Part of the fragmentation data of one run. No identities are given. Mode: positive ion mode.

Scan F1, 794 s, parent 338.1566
strong (>30%): 130.0598 122.0558 118.0669 121.0607 319.1029 295.1165 276.1208 123.0939 297.1124 105.0494 150.0632 151.0762 277.1029 336.1049 124.0631 167.1522 288.0819 306.0349 323.1473
medium (5-30%): 107.0810 307.1523 154.0652 255.0507 258.0607 260.0271 114.0374 115.0579 127.1357 274.0300 322.1098 95.0816 311.1138 321.0967 97.9812 98.0618 249.0826

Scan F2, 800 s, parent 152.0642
strong (>30%): 106.0640 96.0365 134.0624 135.0619
medium (5-30%): 104.0452 136.1008 107.0921 138.0782 133.0507 123.0897 91.0420 95.9782 109.0300
weak (<5%): 105.9383

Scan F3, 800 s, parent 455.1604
strong (>30%): 239.0814 240.0754 130.0612
medium (5-30%): 322.1476 319.1436 117.0535 241.0812 147.0935 120.0438 244.0473 453.1894 281.1260 289.0226 136.0612
weak (<5%): 121.0599 131.0648 245.0734 453.3065 118.0681 257.1002 325.3481 197.1132 323.1553 421.1398 376.0979 436.1566 144.0716 199.0849 346.1068 157.0795 97.0215 293.0412 106.0668 277.0501 261.0944 282.0933

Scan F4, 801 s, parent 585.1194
strong (>30%): 387.0425 370.1330 371.1278 368.1104 372.1312
medium (5-30%): 367.1203 369.1164 471.1484 373.1169 273.0671 255.0456 291.0611 275.0474 293.0640 344.1362 388.0477 378.1341 374.1173 127.0425 472.1214 301.0511 366.1041 323.1075 313.1064 319.0705 365.1397 534.2166 583.2056 347.1005 311.0953 106.0626 366.2218 256.0440 322.0876 423.1228 304.1284

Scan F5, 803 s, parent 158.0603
strong (>30%): 130.0668 132.0767
medium (5-30%): 117.0505 89.0377 103.0581 116.0013 116.0717 102.0413 115.0766 100.0276 98.9129 118.0591 104.0504 115.0369
weak (<5%): 140.0979 116.9435

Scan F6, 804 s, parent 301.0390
strong (>30%): 267.1107 130.0617 268.1155 140.0425
medium (5-30%): 255.0398 291.0580 145.0771 273.0771 132.0389 147.0964 167.0536 76.0442 284.1201 95.0524 107.0523 282.1099 128.0484 103.0492 104.0402 122.0865 158.0634 168.0587 269.1165 105.0696 283.1227 121.0571 120.0425 287.0544 185.0557 97.9905 89.0387 97.0949 174.0636 103.0016 106.0958 118.0688

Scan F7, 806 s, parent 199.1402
strong (>30%): 126.1248 100.0725
medium (5-30%): 130.0615 127.1272 103.0469 113.0507 107.0804
weak (<5%): 125.0516 105.0642 110.1211 120.0581 109.0694 111.0859 199.1373 158.0659 171.1426 132.0777 143.0504 172.1396 124.0417 126.0295 96.0714 102.0349 157.0872 112.0903 106.0693 98.0456 117.0547

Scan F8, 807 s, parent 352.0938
strong (>30%): 130.0632 244.0544
medium (5-30%): 350.1991 145.0826 126.0367 289.0369 308.1201 273.1396 306.1303 336.1331 334.1143 259.0982 130.1490 272.1000 277.0868 293.1260 332.1166 118.0629 280.0582 107.0337 157.0922 108.0351 335.1508 146.0665 337.0172 307.1107 133.1043 245.0448 265.1351 275.1447 328.0916 133.0487 290.8424 166.0938 116.0413 120.0453

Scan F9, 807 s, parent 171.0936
strong (>30%): 96.0439 115.0488 110.9767 126.1191 129.0477 114.0908 95.0968 112.9626 91.0482 104.0468 89.0345 105.0651 116.0433 112.0161
medium (5-30%): 103.0179 60.9861 96.1203 120.0779

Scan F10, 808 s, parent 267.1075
strong (>30%): 120.0385 126.0377 267.1104 105.0603 127.0342 140.0453 130.0567 134.0571 103.0504 116.0457
medium (5-30%): 119.0463 148.0344 94.0540 120.9962 128.0351 115.0457 138.0523 99.0148 169.0793 95.0793 125.0524 123.0079 129.0471 150.0531 137.1305 265.1092 110.8580 113.0204 133.0766 147.0863 153.0628 91.0548 106.0590 121.0671 175.1920 251.0099

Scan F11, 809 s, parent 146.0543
strong (>30%): 128.0504 144.0416
medium (5-30%): 102.0210 113.0163 104.0428 127.0332 118.0536 114.0067

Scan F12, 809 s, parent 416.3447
strong (>30%): 416.3497 414.3336
medium (5-30%): 98.0915
weak (<5%): 130.0605

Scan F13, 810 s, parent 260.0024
strong (>30%): 120.0554 121.0600 91.0487 119.0465
medium (5-30%): 103.0516 94.0353 92.0539 104.0542 126.0283 102.0416 136.0852 198.9767
weak (<5%): 93.0640 115.0527 122.0563 116.0500 138.0978 200.9679 117.0484 97.0681 118.0607

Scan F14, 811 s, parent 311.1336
strong (>30%): 107.0469 120.0700
medium (5-30%): 100.9968 136.0745 114.0424 135.0653 91.0497 103.0470 283.1420 108.0516 105.0671 148.0513 134.0678 293.0971 281.0646 146.0621 294.1023 121.0829 149.0423 106.0706 130.0693 119.0591 309.1343 132.0673 112.0648 115.0422 298.1064
weak (<5%): 92.0433 118.0776 126.0627 113.0307 101.0723 280.0793 154.0669 96.0342 276.1492

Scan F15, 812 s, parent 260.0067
strong (>30%): 120.0550 91.0479 119.0454
medium (5-30%): 121.0604 103.0499 92.0523 200.9749 122.0635
weak (<5%): 94.0336 198.9745 105.0282 93.0631 136.0787 104.0514

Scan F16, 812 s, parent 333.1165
strong (>30%): 120.0540 91.0488 331.1423 103.0511
medium (5-30%): 144.0797 121.0565 301.0991 258.0143 128.0487 273.1041 314.1525 147.0930 313.0998 141.0581 146.0198 300.0788 105.0617 256.0878 273.0065 98.0954 115.0364 317.1866 136.0832 125.0191 122.0699 130.0829 149.0696 315.1329 110.0641 177.0661 285.1068 289.1310 100.1126 286.1102 287.1541 299.0729

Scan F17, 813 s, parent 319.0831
strong (>30%): 146.0816 105.0660 304.1082 317.1579 302.0983 130.0625 303.1601 303.1114 300.0759 110.0594 301.1159 298.0908 292.1058 302.9514 89.0353 300.1763 142.0474 290.1407 136.0506 120.0408 96.0228 114.1075 127.0489 167.0853 284.1541 289.0828 294.9924 185.1294 284.0822 287.0404 122.0596 109.0242 111.0725 288.1465
medium (5-30%): 286.0046 285.1207

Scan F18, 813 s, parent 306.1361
strong (>30%): 306.1369 97.0576
medium (5-30%): 120.0423 289.1344 125.0556 116.0465 145.1062 91.0464 111.0424 108.0413 121.0490 280.1001 105.0592 92.0499 288.1005 123.0651 273.1425 262.0773 262.2260 96.0503 272.0953 115.0783 130.0517 131.0671 133.0217 247.1310 260.1062 109.1245 136.0904 149.0852 304.1593 174.1109 93.0635 177.0509 188.0795 212.0830

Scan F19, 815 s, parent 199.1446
strong (>30%): 126.1257
medium (5-30%): 100.0711 127.1291 120.0531 112.0700 101.0765 154.1207 113.0340
weak (<5%): 109.0971 96.0473

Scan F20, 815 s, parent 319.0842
strong (>30%): 110.0515 317.1299 120.0401 303.1317 291.0888 144.0731 155.0533 258.0097 103.0496 152.0539 130.0659 131.0679 301.1047 126.1234 287.0949 117.0683 300.1493 271.1288 289.0891 272.0749 156.0513 115.0676 284.1575 90.0170 132.0777
medium (5-30%): 122.0660 154.0635 286.0785 111.0629 146.0817 302.1175 202.0943 107.0336 104.9821 302.2217 259.1150

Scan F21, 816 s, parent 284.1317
strong (>30%): 130.0626
medium (5-30%): 103.0503 131.0650 267.1141
weak (<5%): 132.0795

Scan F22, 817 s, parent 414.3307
strong (>30%): 414.3368
medium (5-30%): 98.0917
weak (<5%): 398.3034 99.0941 399.3061 105.0666 145.0985 396.3253 126.1244

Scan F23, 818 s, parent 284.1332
strong (>30%): 130.0629
medium (5-30%): 131.0652 103.0502
weak (<5%): 284.1365 132.0781

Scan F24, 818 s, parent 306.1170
strong (>30%): 91.0472 123.0841 128.0440 145.0672 99.0209 304.1305 274.1155 130.0524 107.0521 276.0873 117.0568 126.0893 125.0641 95.0050 136.0903 269.1476 290.0783 97.0657 120.0377 158.0548 115.0496 135.0791 134.0184 163.0939 118.0793 289.1783 296.0732 96.0427 111.0588 114.0855 119.0533 121.0920 248.1100 110.0556 277.0755 288.1427

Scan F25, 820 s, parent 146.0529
strong (>30%): 118.0628 91.0486
medium (5-30%): 117.0540 113.0197 119.0664 89.0360 92.0504 102.0399 120.0802
weak (<5%): 131.0573 97.0061 126.0352

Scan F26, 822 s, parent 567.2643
strong (>30%): 284.1377 130.0625
medium (5-30%): 285.1393 131.0652
weak (<5%): 306.1247 125.0712 132.0753

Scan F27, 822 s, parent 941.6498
strong (>30%): 415.3358 414.3358 416.3451 306.1162
medium (5-30%): 284.1304 660.2056 417.3795 882.6944 587.1078 354.1322 392.1203 405.1382 573.2012 96.9166 383.0529 313.0436 467.1107 501.0832 507.1553 652.1509 510.2393 358.0743 437.0360 475.1300 497.3127 600.9922 396.9862 481.1234 458.1251 465.1619 415.1838 527.6718 645.6448 275.0726 340.1190 378.0761

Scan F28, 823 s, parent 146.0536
strong (>30%): 118.0622 91.0482
medium (5-30%): 117.0566 92.0493 116.0439
weak (<5%): 89.0269 112.0174

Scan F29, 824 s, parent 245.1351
strong (>30%): 120.0784 103.0508
medium (5-30%): 154.0739 98.0501 121.0824 125.0673 153.0678 115.0546 118.0613 105.0670 137.0699 91.0470
weak (<5%): 117.0585 104.0528 131.0490 112.0253 130.0601

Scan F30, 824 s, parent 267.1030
strong (>30%): 120.0417 148.0361 92.0432
medium (5-30%): 146.0589 130.0402 104.0460 105.0310 117.0550 103.0591 132.0400 121.0530 97.0631 118.0584 176.0301 194.0479 115.0558 265.0930 154.0914 116.0385 122.0583 107.0442 127.0263 232.7631 129.0571 138.0372 102.0093 110.0548 119.0709 141.0673 158.0485 159.0722
weak (<5%): 128.0531 167.0839 187.0554 137.0045 179.0592

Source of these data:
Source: Streptomyces
Mass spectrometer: GCT
Study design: Streptomyces isolates were obtained from marine sponges around an island and profiled by mass spectrometry. The runs are four different isolates without replicates or a designed comparison.
This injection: material: bacterial culture isolated from marine sponge; setting: marine sponge-associated
Title: Streptomyces from around Sabang island
